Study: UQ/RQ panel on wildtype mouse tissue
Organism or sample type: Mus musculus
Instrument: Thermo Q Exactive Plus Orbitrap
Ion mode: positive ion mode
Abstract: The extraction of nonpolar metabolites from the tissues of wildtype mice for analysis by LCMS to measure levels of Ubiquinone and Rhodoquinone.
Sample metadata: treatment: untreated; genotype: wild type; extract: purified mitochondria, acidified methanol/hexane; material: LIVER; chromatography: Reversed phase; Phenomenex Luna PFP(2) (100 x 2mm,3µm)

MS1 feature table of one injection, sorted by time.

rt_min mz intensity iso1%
6.49 656.623 1.7e4 46
6.50 957.769 3.0e4 -
6.50 683.640 2.9e4 -
6.50 689.523 1.7e4 -
6.51 871.558 2.7e4 -
6.51 661.504 2.1e4 -
6.51 744.575 2.0e4 -
6.52 694.634 4.1e4 -
6.52 863.616 1.7e4 -
6.53 738.517 3.2e4 -
6.53 618.629 2.0e4 -
6.53 932.751 1.8e4 -
6.53 982.804 1.6e4 -
6.53 673.525 1.6e4 -
6.54 987.715 4.8e4 68
6.54 978.847 1.8e4 81
6.54 690.524 1.7e4 58
6.54 777.578 1.6e4 -
6.55 750.522 2.6e4 -
6.55 796.529 2.0e4 -
6.55 731.482 1.6e4 -
6.56 629.496 1.8e4 -
6.56 608.600 1.8e4 -
6.57 882.667 2.4e4 -
6.57 767.526 1.7e4 -
6.58 981.790 2.7e4 86
6.59 963.701 2.5e4 -
6.60 773.445 1.8e4 -
6.61 622.617 4.6e4 -
6.61 886.798 4.3e4 54
6.61 961.696 3.3e4 -
6.61 978.855 1.9e4 -
6.62 892.699 3.0e4 -
6.62 775.578 1.6e4 -
6.63 601.477 1.8e4 -
6.63 841.682 1.7e4 -
6.63 648.466 1.7e4 -
6.63 739.514 1.6e4 -
6.64 888.802 2.5e4 -
6.64 863.622 2.1e4 -
6.64 645.507 1.7e4 -
6.65 923.753 5.8e4 -
6.65 855.680 3.5e4 66
6.65 886.809 3.4e4 -
6.65 834.759 3.0e4 55
6.65 934.696 2.9e4 -
6.65 913.699 2.8e4 -
6.65 835.575 2.8e4 -
6.65 936.701 2.7e4 -
6.65 839.719 2.6e4 -
6.65 773.431 2.5e4 -
6.65 916.678 2.4e4 -
6.65 669.434 2.4e4 -
6.65 967.677 2.3e4 -
6.65 889.662 2.3e4 -
6.65 726.456 2.2e4 -
6.65 969.715 2.2e4 -
6.65 840.710 2.0e4 -
6.65 942.718 1.9e4 -
6.65 851.725 1.8e4 -
6.65 751.527 1.8e4 -
6.65 852.723 1.8e4 -
6.65 989.725 1.7e4 -
6.65 858.674 1.7e4 -
6.65 811.566 1.5e4 -
6.67 623.619 2.1e4 -
6.67 792.589 1.8e4 -
6.67 619.427 1.6e4 -
6.67 962.713 1.5e4 -
6.68 698.660 3.6e4 -
6.69 670.627 4.1e4 21
6.69 661.498 1.8e4 -
6.70 652.630 4.6e4 49
6.70 953.835 1.7e4 -
6.71 637.609 2.2e4 -
6.72 664.625 5.4e4 45
6.72 644.498 4.3e4 -
6.72 624.603 3.0e4 -
6.72 804.707 2.5e4 59
6.72 631.540 2.4e4 -
6.72 908.675 2.4e4 -
6.72 882.667 2.2e4 -
6.72 727.455 1.8e4 -
6.72 713.439 1.6e4 -
6.72 788.897 1.5e4 66
6.73 923.758 4.8e4 -
6.73 976.839 3.9e4 79
6.73 871.730 3.1e4 -
6.73 997.768 2.3e4 79
6.73 841.668 2.0e4 -
6.73 762.557 1.7e4 -
6.73 659.510 1.7e4 -
6.74 981.794 3.7e4 60
6.74 695.636 2.0e4 -
6.75 773.446 2.0e4 -
6.76 912.698 2.7e4 -
6.77 778.686 3.0e4 76
6.77 695.643 1.7e4 -
6.78 810.550 2.5e4 -
6.79 669.434 2.2e4 -
6.79 751.521 2.1e4 -
6.79 928.833 1.9e4 -
6.79 760.592 1.7e4 -
6.80 685.398 5.4e4 -
6.80 883.659 3.0e4 -
6.80 728.558 1.9e4 -
6.80 982.859 1.9e4 64
6.81 963.713 4.1e4 92
6.81 642.513 3.1e4 -
6.81 625.399 2.8e4 -
6.81 612.504 1.5e4 -
6.82 649.438 2.3e4 -
6.82 767.531 2.0e4 -
6.83 904.850 2.6e4 -
6.83 940.716 2.2e4 -
6.84 928.861 2.2e4 -
6.84 760.578 1.7e4 -
6.84 717.557 1.6e4 -
6.86 651.443 1.8e4 -
6.86 835.580 1.7e4 -
6.87 856.746 2.3e4 -
6.87 851.798 2.0e4 -
6.87 605.416 2.0e4 -
6.87 796.527 1.9e4 -
6.87 746.563 1.6e4 -
6.88 604.615 2.8e4 -
6.88 602.520 2.2e4 -
6.88 751.528 1.9e4 -
6.89 934.703 1.6e4 -
6.89 650.431 1.6e4 -
6.89 677.474 1.5e4 -
6.90 633.641 2.1e4 -
6.90 647.464 1.5e4 -
6.90 636.631 1.5e4 -
6.91 713.445 1.9e4 -
6.92 856.754 2.1e4 -
6.92 791.546 1.9e4 -
6.92 841.675 1.9e4 -
6.92 693.470 1.6e4 -
6.92 639.413 1.6e4 -
6.92 643.523 1.5e4 -
6.92 689.518 1.5e4 -
6.93 686.417 2.1e4 -
6.95 843.692 5.5e4 48
6.95 604.607 2.8e4 -
6.95 773.429 1.9e4 -
6.97 822.762 3.9e4 61
6.98 823.762 2.5e4 -
6.99 948.745 4.8e4 48
6.99 912.701 3.9e4 -
6.99 792.582 1.9e4 65
7.00 615.586 5.4e4 -
7.00 973.761 3.8e4 73
7.00 601.463 1.5e4 -
7.01 928.820 2.0e4 -
7.01 879.604 1.9e4 -
7.03 952.846 3.7e4 79
7.03 927.845 3.4e4 -
7.03 835.575 1.9e4 -
7.03 881.636 1.6e4 -
7.03 889.651 1.5e4 -
7.04 661.502 2.2e4 -
7.04 636.639 2.1e4 -
7.04 649.444 2.0e4 -
7.04 886.705 1.8e4 84
7.04 776.575 1.6e4 -
7.04 796.546 1.5e4 59
7.05 927.817 2.8e4 -
7.05 726.454 2.0e4 -
7.05 714.645 2.0e4 46
7.06 654.643 2.1e4 -
7.06 631.542 2.0e4 -
7.06 811.566 1.8e4 -
7.06 975.763 1.7e4 -
7.06 643.518 1.5e4 -
7.06 652.646 1.5e4 -
7.10 965.716 1.6e4 -
7.12 951.696 1.8e4 -
7.14 881.632 1.9e4 -
7.14 689.527 1.7e4 -
7.16 888.806 5.4e4 64
7.16 925.700 3.3e4 -
7.16 913.720 2.6e4 -
7.16 933.672 2.2e4 -
7.16 773.432 2.0e4 -
7.16 942.703 1.7e4 -
7.16 793.577 1.6e4 -
7.16 836.587 1.5e4 -
7.17 907.666 3.6e4 68
7.17 631.548 2.7e4 -
7.17 702.412 2.5e4 -
7.17 677.484 2.1e4 -
7.17 796.526 1.9e4 -
7.17 934.700 1.8e4 -
7.17 811.562 1.6e4 -
7.18 661.509 1.6e4 -
7.19 936.712 3.2e4 -
7.19 933.684 2.7e4 -
7.19 611.619 2.2e4 -
7.19 861.598 1.8e4 -
7.19 882.660 1.5e4 -
7.22 673.530 1.7e4 -
7.23 907.655 2.9e4 -
7.23 886.703 2.0e4 -
7.23 841.724 1.9e4 -
7.23 858.676 1.9e4 -
7.23 927.693 1.6e4 -
7.23 965.703 1.5e4 -
7.25 710.510 2.2e4 -
7.25 836.769 1.6e4 -
7.27 944.710 2.1e4 -
7.29 910.694 3.8e4 -
7.29 773.447 2.2e4 -
7.29 945.727 2.0e4 -
7.29 727.463 1.7e4 -
7.29 879.613 1.7e4 -
7.29 889.655 1.6e4 -
7.29 916.694 1.5e4 -
7.30 626.666 3.7e4 51
7.30 651.649 2.2e4 -
7.31 868.697 2.9e4 -
7.32 885.689 3.1e4 -
7.32 915.680 2.8e4 -
7.32 936.699 1.9e4 -
7.32 866.672 1.6e4 -
7.32 872.755 1.6e4 -
7.32 914.728 1.6e4 -
7.33 689.523 1.6e4 -
7.34 927.729 2.0e4 -
7.34 788.619 1.6e4 64
7.35 748.552 1.8e4 71
7.38 928.855 3.5e4 -
7.38 930.860 2.6e4 -
7.38 677.475 2.3e4 -
7.38 975.770 2.1e4 70
7.38 753.512 1.9e4 -
7.38 773.429 1.8e4 -
7.38 744.581 1.6e4 -
7.38 659.515 1.5e4 -
7.39 949.764 5.7e4 56
7.39 965.724 3.9e4 -
7.39 774.583 1.7e4 -
7.41 966.731 4.0e4 79
7.41 935.687 2.2e4 -
7.42 604.529 5.6e4 -
7.42 792.576 1.6e4 -
7.43 651.452 2.8e4 -
7.43 652.447 2.4e4 -
7.43 677.483 2.4e4 -
7.43 906.864 1.7e4 -
7.43 811.567 1.6e4 -
7.44 621.436 3.5e4 34
7.44 927.724 2.1e4 -
7.44 713.442 2.0e4 -
7.44 605.419 2.0e4 -
7.44 868.853 2.0e4 38
7.44 905.658 1.5e4 -
7.45 685.410 4.7e4 -
7.45 879.828 3.1e4 -
7.45 910.678 2.5e4 -
7.45 660.499 2.2e4 -
7.45 958.886 1.9e4 -
7.46 683.435 1.6e4 -
7.47 617.471 1.7e4 -
7.48 653.450 1.9e4 -
7.48 700.562 1.6e4 -
7.49 868.702 2.7e4 -
7.49 879.611 2.0e4 -
7.49 926.740 1.8e4 -
7.49 944.712 1.7e4 -
7.49 914.732 1.7e4 -
7.49 931.685 1.7e4 -
7.50 760.589 1.7e4 -
7.52 909.703 4.7e4 -
7.52 942.711 2.6e4 -
7.52 767.534 2.0e4 -
7.52 811.576 1.8e4 -
7.52 645.506 1.8e4 -
7.52 693.474 1.7e4 -
7.52 648.466 1.6e4 -
7.52 619.437 1.6e4 -
7.53 788.613 2.0e4 -
7.53 874.761 1.6e4 -
7.54 915.691 3.9e4 -
7.54 865.669 2.3e4 -
7.54 852.812 2.1e4 -
7.54 686.434 2.0e4 -
7.56 601.470 1.9e4 -
7.56 760.580 1.8e4 -
7.57 879.801 2.1e4 -
7.59 913.709 4.5e4 -
7.59 673.527 1.7e4 -
7.59 647.468 1.6e4 -
7.61 931.673 1.8e4 -
7.61 700.554 1.6e4 -
7.63 791.552 1.6e4 -
7.63 760.591 1.6e4 -
7.64 686.534 2.0e4 -
7.64 916.681 1.9e4 -
7.65 615.586 5.7e4 -
7.65 914.713 2.5e4 -
7.65 841.681 1.8e4 -
7.65 793.578 1.5e4 -
7.67 811.563 1.5e4 -
7.69 866.672 1.7e4 -
7.69 819.594 1.5e4 -
7.70 942.704 1.7e4 -
7.70 887.698 1.7e4 -
7.71 868.696 3.0e4 -
7.71 874.797 2.2e4 -
7.71 907.676 2.1e4 -
7.71 702.528 1.9e4 -
7.71 682.483 1.7e4 -
7.71 905.631 1.5e4 -
7.72 645.503 1.6e4 -
7.73 792.585 2.1e4 -
7.73 773.446 1.7e4 -
7.74 910.693 3.9e4 -
7.74 938.724 2.3e4 -
7.74 835.570 1.6e4 -
7.74 832.630 1.6e4 -
7.75 936.710 2.5e4 -
7.75 726.460 1.8e4 -
7.75 879.627 1.7e4 -
7.75 704.517 1.7e4 -
7.75 727.454 1.6e4 -
7.75 908.662 1.6e4 -
7.75 753.505 1.5e4 -
7.78 601.467 1.5e4 -
7.81 792.579 1.6e4 -
7.81 764.525 1.5e4 -
7.82 669.625 3.2e4 -
7.83 640.593 3.5e4 49
7.83 890.826 2.7e4 56
7.83 639.606 2.0e4 -
7.85 881.782 4.0e4 -
7.85 697.656 2.9e4 31
7.85 874.801 2.0e4 -
7.86 686.432 2.9e4 -
7.87 667.643 1.8e4 -
7.87 702.536 1.7e4 -
7.87 753.516 1.5e4 49
7.88 638.603 4.1e4 -
7.88 727.462 1.6e4 -
7.88 811.558 1.6e4 -
7.90 726.453 1.9e4 -
7.92 638.614 4.0e4 -
7.92 933.678 2.9e4 -
7.92 879.603 2.4e4 -
7.92 792.576 1.8e4 -
7.92 682.488 1.6e4 -
7.93 912.710 3.4e4 -
7.93 732.552 2.0e4 -
7.93 773.430 1.6e4 -
7.93 863.620 1.5e4 -
7.94 870.729 2.7e4 -
7.94 876.811 2.7e4 -
7.94 841.675 1.6e4 -
7.94 969.717 1.6e4 -
7.94 682.481 1.6e4 -
7.95 886.707 2.1e4 -
7.95 793.582 1.9e4 -
7.95 906.842 1.7e4 -
7.97 659.514 1.5e4 -
7.98 944.718 1.9e4 -
7.99 907.660 4.8e4 -
7.99 885.695 4.2e4 -
7.99 883.668 3.9e4 -
7.99 933.692 3.4e4 61
7.99 884.682 3.4e4 -
7.99 905.632 2.4e4 -
7.99 649.442 2.3e4 -
7.99 927.718 2.1e4 70
7.99 791.547 2.0e4 -
7.99 914.728 2.0e4 -
7.99 748.548 1.7e4 -
7.99 858.668 1.6e4 -
7.99 887.709 1.6e4 -
7.99 814.643 1.6e4 64
7.99 727.452 1.5e4 -
8.00 669.424 2.3e4 -
8.00 661.499 1.9e4 -
8.00 645.506 1.7e4 -
8.00 746.559 1.6e4 -
8.01 881.786 3.5e4 -
8.01 941.698 2.8e4 -
8.01 731.486 1.9e4 -
8.01 819.598 1.8e4 -
8.01 788.613 1.7e4 -
8.01 753.515 1.5e4 62
8.01 937.709 3.7e4 62
8.01 913.712 3.3e4 -
8.01 889.661 2.1e4 -
8.01 940.713 2.0e4 -
8.01 866.678 1.8e4 -
8.01 916.688 1.7e4 -
8.01 605.427 1.7e4 -
8.02 617.471 1.5e4 -
8.02 731.487 1.8e4 -
8.02 661.508 2.2e4 -
